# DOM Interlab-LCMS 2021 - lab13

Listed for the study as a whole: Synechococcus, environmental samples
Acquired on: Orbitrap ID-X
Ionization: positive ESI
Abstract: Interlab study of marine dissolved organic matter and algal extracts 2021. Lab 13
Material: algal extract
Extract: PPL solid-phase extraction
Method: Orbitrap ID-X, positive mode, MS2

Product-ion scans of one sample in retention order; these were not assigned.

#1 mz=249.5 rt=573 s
strong (>30%): 59.1 85.0
medium (5-30%): 57.1 81.2 126.1 144.1 173.5 186.1 204.1 209.2 231.4 249.4 249.5 249.5

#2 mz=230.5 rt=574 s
strong (>30%): 230.5
medium (5-30%): 57.1 58.1 60.5 72.2 74.2 121.1 122.1 146.8 173.5 173.5 212.4 230.3 230.4

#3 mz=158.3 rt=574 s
strong (>30%): 102.2 158.3
medium (5-30%): 57.1
weak (<5%): 56.0 58.1 59.7 62.6 66.5 81.1 101.1 116.1 120.0 121.2 158.3

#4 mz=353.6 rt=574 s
strong (>30%): 353.6
medium (5-30%): 99.1 109.2 110.1 123.2 125.2 144.7 173.5 181.3 198.3 312.6 319.5 353.5 353.6

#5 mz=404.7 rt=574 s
strong (>30%): 136.2 404.7
medium (5-30%): 71.2 137.2
weak (<5%): 99.2 137.3 387.6

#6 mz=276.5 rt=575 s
strong (>30%): 89.1 151.2 167.3 173.5
medium (5-30%): 67.1 109.2 133.2 139.2 149.2 195.3 213.3 227.4 276.5 276.6

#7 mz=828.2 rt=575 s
strong (>30%): 173.5
medium (5-30%): 127.8 134.7 143.8 153.2 157.0 160.7 173.5 173.6 294.6 521.5 667.0 773.7 787.6

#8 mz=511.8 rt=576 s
strong (>30%): 511.8
medium (5-30%): 173.5 494.7 495.7
weak (<5%): 73.7 109.2 121.2 147.3 189.6 207.3 217.1 323.5 350.5 477.7

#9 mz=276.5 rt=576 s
strong (>30%): 89.1 133.2 151.2 167.3
medium (5-30%): 67.1 109.2 149.2 173.5 173.5 195.3 213.3 227.4 276.5 276.6

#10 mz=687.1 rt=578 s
strong (>30%): 327.6
medium (5-30%): 173.5 271.5 272.5 328.6
weak (<5%): 235.4 345.6

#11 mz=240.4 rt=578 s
strong (>30%): 180.3
medium (5-30%): 173.5 173.5 173.5 240.4 240.4
weak (<5%): 87.1 115.1 165.3 173.5 229.4

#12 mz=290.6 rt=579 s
strong (>30%): 242.5 290.6
medium (5-30%): 57.1 74.1 88.2 118.2 122.2 163.3 173.5 232.3 250.4 290.5 290.5
weak (<5%): 290.5

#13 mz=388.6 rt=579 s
strong (>30%): 281.4
medium (5-30%): 107.2 109.2 135.2 153.2 169.2 173.5 173.5 249.4 251.4 282.4 321.5 335.5 388.7

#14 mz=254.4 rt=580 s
strong (>30%): 198.3 254.4
medium (5-30%): 91.1 95.2 154.3 173.5 208.4 254.4 254.5
weak (<5%): 83.1 136.2

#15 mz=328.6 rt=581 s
strong (>30%): 142.3 186.3
medium (5-30%): 109.2 154.3 187.3 328.6
weak (<5%): 69.1

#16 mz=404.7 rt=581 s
strong (>30%): 136.2 404.7
medium (5-30%): 83.2 108.2 113.2 173.5 404.7
weak (<5%): 81.2 95.2 111.2 125.2 137.3 277.5 404.7

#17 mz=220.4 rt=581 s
strong (>30%): 220.4
medium (5-30%): 56.0 97.1 115.1 138.1 220.4
weak (<5%): 146.8 146.9 150.5 173.5 173.5 178.3 179.3 220.4

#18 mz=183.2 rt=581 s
strong (>30%): 114.1 119.1 132.1 142.1 155.1
medium (5-30%): 57.0 60.0 73.0 91.0 160.1 173.5 173.5 183.2 183.4

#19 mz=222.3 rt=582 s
strong (>30%): 181.3
medium (5-30%): 58.1 107.2 119.2 135.3 163.3 178.3 222.3
weak (<5%): 91.1 135.2

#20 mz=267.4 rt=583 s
strong (>30%): 165.3 226.4
medium (5-30%): 95.1 100.2 101.2 103.1 109.2 193.3 225.4 249.4 267.4
weak (<5%): 61.1 143.3

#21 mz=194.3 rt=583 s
strong (>30%): 135.2 194.3
medium (5-30%): 58.1 71.0 107.2 112.1 112.1 149.2 173.5
weak (<5%): 71.0 89.1 146.8

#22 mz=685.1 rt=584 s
strong (>30%): 325.6
medium (5-30%): 205.4 215.4 233.4 326.6 343.6
weak (<5%): 173.5

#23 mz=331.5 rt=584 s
strong (>30%): 271.4 299.4 331.5
medium (5-30%): 69.1 111.2 139.2 149.2 173.5 272.4 303.5 331.5 331.5 331.6
weak (<5%): 331.6

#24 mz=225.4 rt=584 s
strong (>30%): 100.2 225.4
medium (5-30%): 61.1 83.2 143.3
weak (<5%): 55.1

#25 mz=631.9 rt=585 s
strong (>30%): 173.5 631.9
medium (5-30%): 225.4 353.6 429.6 443.6 632.0
weak (<5%): 77.1 90.1 137.2 363.3 386.3 429.8 443.6

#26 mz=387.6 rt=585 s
strong (>30%): 351.6 387.6
medium (5-30%): 173.5 281.4 335.5 352.6 353.5 387.4
weak (<5%): 81.2 107.2 125.2 185.3 387.6 387.6

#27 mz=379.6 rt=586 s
strong (>30%): 232.3 250.3 379.6
medium (5-30%): 95.2 107.2 121.2 173.5 212.3 279.5 295.5 379.5 379.6 379.7
weak (<5%): 287.7

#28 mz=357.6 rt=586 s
strong (>30%): 240.5 357.5 357.6
medium (5-30%): 95.2 109.2 137.2 147.3 173.5 209.3 265.4 289.5 293.5 340.5 357.6

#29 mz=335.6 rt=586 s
strong (>30%): 69.1 95.2 101.2 129.2 217.4 235.4 259.4 335.6
medium (5-30%): 81.2 83.2 97.2 109.2 223.4 319.4

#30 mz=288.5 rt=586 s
strong (>30%): 116.2 231.4 248.4 288.5
medium (5-30%): 57.1 102.2 121.2 171.3 173.5 196.3 199.3 247.4 248.5 288.5
